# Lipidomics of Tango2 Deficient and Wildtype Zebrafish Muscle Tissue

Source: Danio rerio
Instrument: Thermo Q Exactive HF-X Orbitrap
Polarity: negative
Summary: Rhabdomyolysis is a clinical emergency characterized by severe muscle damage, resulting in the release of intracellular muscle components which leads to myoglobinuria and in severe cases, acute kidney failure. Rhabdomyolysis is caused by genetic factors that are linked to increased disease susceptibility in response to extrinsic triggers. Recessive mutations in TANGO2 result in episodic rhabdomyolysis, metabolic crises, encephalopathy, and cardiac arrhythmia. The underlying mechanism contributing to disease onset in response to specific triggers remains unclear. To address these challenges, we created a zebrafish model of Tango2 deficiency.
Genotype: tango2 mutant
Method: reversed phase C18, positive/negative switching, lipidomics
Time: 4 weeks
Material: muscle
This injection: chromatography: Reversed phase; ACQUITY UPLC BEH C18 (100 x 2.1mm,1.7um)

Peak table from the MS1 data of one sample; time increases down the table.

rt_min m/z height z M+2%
2.77 265.8512 2.3e5 - -
2.77 588.1615 2.2e5 - -
2.77 431.0122 2.1e5 - -
2.77 426.0316 1.9e5 - -
2.77 222.8422 1.7e5 - -
2.79 207.8367 5.3e5 - -
2.79 367.2315 2.8e5 - -
2.79 1466.9795 2.3e5 - -
2.79 921.1739 2.2e5 - -
2.82 471.0249 3.3e5 - -
2.82 626.1353 3.0e5 - -
2.82 895.1367 2.7e5 - -
2.82 420.9908 2.2e5 - -
2.82 440.9970 1.9e5 - -
2.82 303.0061 1.5e5 - -
2.84 860.1653 5.5e5 - -
2.84 614.3484 3.4e5 - -
2.86 898.1399 5.8e5 1 -
2.86 896.1425 5.3e5 - -
2.89 488.1869 4.6e5 - -
2.89 307.1952 4.4e5 - -
2.89 203.8319 2.5e5 - -
2.91 648.1134 2.5e5 - -
2.91 266.9867 1.7e5 - -
2.93 611.1427 3.7e5 - -
2.93 867.0851 3.1e5 - -
2.93 492.1106 2.0e5 - -
2.96 494.1068 3.0e5 - -
2.96 477.1231 2.5e5 - -
2.98 261.8927 5.5e5 - -
2.98 526.2952 3.7e5 - -
2.98 417.2112 2.6e5 - -
3.00 612.0409 2.0e5 - -
3.03 862.5273 3.4e5 - -
3.05 478.1168 5.2e5 - -
3.05 512.0968 2.2e5 - -
3.08 381.2324 5.6e5 - -
3.08 813.0730 2.7e5 - -
3.08 228.9694 1.5e5 - -
3.10 638.1213 6.5e5 - -
3.10 457.2522 5.4e5 - -
3.10 395.3174 3.6e5 - -
3.10 297.2437 3.4e5 - -
3.10 491.0491 2.3e5 - -
3.10 299.2595 1.9e5 - -
3.12 628.2002 3.7e5 - -
3.12 436.0276 2.8e5 - -
3.12 301.6898 2.6e5 - -
3.12 324.9910 1.7e5 - -
3.14 373.0104 2.0e5 - -
3.17 425.2584 4.5e5 - -
3.17 218.9210 3.4e5 - -
3.17 441.2531 3.2e5 - -
3.17 648.1139 3.1e5 - -
3.17 283.1109 3.1e5 - -
3.17 501.0162 2.7e5 - -
3.17 469.2848 2.5e5 - -
3.17 220.8453 2.5e5 - -
3.21 405.0162 1.6e5 - -
3.21 296.9966 1.6e5 - -
3.26 245.0797 2.3e5 - -
3.26 432.1241 1.9e5 - -
3.26 248.9958 1.7e5 - -
3.26 246.9999 1.5e5 - -
3.28 434.0265 2.6e5 - -
3.28 906.1907 2.0e5 - -
3.30 864.5418 3.8e5 - -
3.30 431.0125 2.6e5 - -
3.33 281.2489 2.2e5 - -
3.35 846.0827 3.9e5 - -
3.35 796.0862 3.5e5 - -
3.35 320.9965 2.1e5 - -
3.37 369.3017 6.6e5 - -
3.37 351.2214 2.9e5 - -
3.37 209.8339 2.4e5 - -
3.37 415.0177 1.9e5 - -
3.37 395.2477 1.9e5 - -
3.37 395.0111 1.5e5 - -
3.39 863.6085 4.6e5 - -
3.39 562.1125 3.3e5 - -
3.42 658.2937 3.0e5 - -
3.42 228.9898 2.1e5 - -
3.42 332.9971 2.1e5 - -
3.42 294.1828 2.0e5 - -
3.44 863.5562 6.5e5 - -
3.44 409.3332 4.7e5 - -
3.44 861.0565 3.3e5 - -
3.44 441.2534 2.1e5 - -
3.44 358.9949 1.9e5 - -
3.44 297.1533 1.7e5 - -
3.46 385.0093 2.4e5 - -
3.49 698.2898 4.6e5 - -
3.49 910.1437 2.9e5 - -
3.49 353.3065 2.8e5 - -
3.49 539.0316 2.1e5 - -
3.51 563.3630 2.9e5 - -
3.51 461.0033 2.8e5 - -
3.51 625.3536 2.4e5 - -
3.51 257.0031 1.5e5 - -
3.53 287.2864 2.9e5 - -
3.53 216.9891 2.7e5 - -
3.55 1666.9680 2.8e5 - -
3.58 452.2794 2.2e5 - -
3.62 218.9128 7.2e5 - -
3.62 546.3222 2.8e5 - -
3.62 320.9966 2.1e5 - -
3.65 367.0350 3.5e5 - -
3.65 395.2478 2.7e5 - -
3.65 813.0734 2.2e5 - -
3.67 971.6863 5.2e5 - -
3.67 504.1331 4.9e5 - -
3.67 585.2635 3.3e5 - -
3.67 575.3096 2.3e5 - -
3.67 209.8338 1.6e5 - -
3.70 553.3275 7.4e5 - -
3.70 610.2050 5.4e5 1 83
3.70 584.2564 3.6e5 - -
3.70 626.2680 3.3e5 - -
3.70 527.3244 2.7e5 - -
3.70 332.1133 2.2e5 - -
3.70 540.1098 1.9e5 - -
3.70 539.7887 1.6e5 - -
3.72 537.3535 5.0e5 - -
3.72 993.6712 4.8e5 - -
3.72 478.2951 4.3e5 - -
3.72 543.2981 3.4e5 - -
3.72 383.3173 3.1e5 - -
3.72 570.3165 2.5e5 - -
3.72 379.0011 2.4e5 - -
3.72 837.0924 2.1e5 - -
3.74 301.6887 4.2e5 - -
3.74 324.9901 2.0e5 - -
3.77 218.9196 3.6e5 - -
3.79 464.0567 3.4e5 - -
3.82 462.0601 4.5e5 - -
3.82 669.0521 1.8e5 - -
3.84 823.0759 3.7e5 - -
3.84 851.1060 2.0e5 - -
3.84 921.1725 1.8e5 - -
3.84 256.9552 1.7e5 - -
3.84 467.3751 1.7e5 - -
3.86 480.1327 3.5e5 - -
3.86 395.0105 1.7e5 - -
3.86 229.9206 1.5e5 - -
3.89 478.1355 5.1e5 - -
3.89 1566.9667 2.3e5 - -
3.89 217.8498 2.0e5 - -
3.91 218.9091 7.0e5 - -
3.91 264.9907 2.3e5 - -
3.94 218.9200 3.3e5 - -
3.94 332.9969 1.9e5 - -
3.94 267.8482 1.7e5 - -
3.96 612.0385 1.8e5 - -
3.96 793.0666 1.8e5 - -
3.99 299.8661 2.9e5 - -
3.99 501.0154 2.1e5 - -
4.01 863.5041 7.2e5 - -
4.01 442.0534 5.2e5 - -
4.01 861.0557 2.8e5 - -
4.06 218.9136 5.4e5 - -
4.06 301.6738 3.8e5 - -
4.06 521.0217 3.5e5 - -
4.06 265.8508 2.9e5 - -
4.06 1666.9642 2.1e5 - -
4.06 297.1528 1.6e5 - -
4.08 242.1761 2.7e5 - -
4.08 530.1480 2.6e5 - -
4.11 207.8367 6.7e5 - -
4.11 259.8161 5.6e5 - -
4.11 365.0031 1.8e5 - -
4.13 440.9967 2.6e5 - -
4.13 921.1711 2.2e5 - -
4.13 228.9893 2.1e5 - -
4.15 244.9844 1.4e5 - -
4.18 201.8347 2.3e5 - -
4.18 385.0091 1.8e5 - -
4.20 528.1510 4.2e5 - -
4.20 895.1356 3.4e5 - -
4.20 434.0263 3.2e5 - -
4.20 405.0152 1.6e5 - -
4.23 218.9879 4.6e5 - -
4.23 560.0422 3.0e5 - -
4.25 217.8499 2.1e5 - -
4.25 441.2531 2.0e5 - -
4.25 266.9866 1.9e5 - -
4.25 321.8139 1.4e5 - -
4.28 492.0695 4.1e5 - -
4.28 297.8692 3.1e5 - -
4.28 249.9778 2.4e5 - -
4.30 327.2330 5.3e5 - -
4.30 1566.9692 2.8e5 - -
4.30 382.3413 2.6e5 - -
4.32 863.5913 3.4e5 - -
4.32 496.1032 2.3e5 - -
4.32 432.1234 2.2e5 - -
4.32 283.0004 1.5e5 - -
4.35 481.2026 5.3e5 - -
4.35 989.3940 4.6e5 1 -
4.35 1150.2361 3.2e5 - -
4.35 791.5174 1.6e5 - -
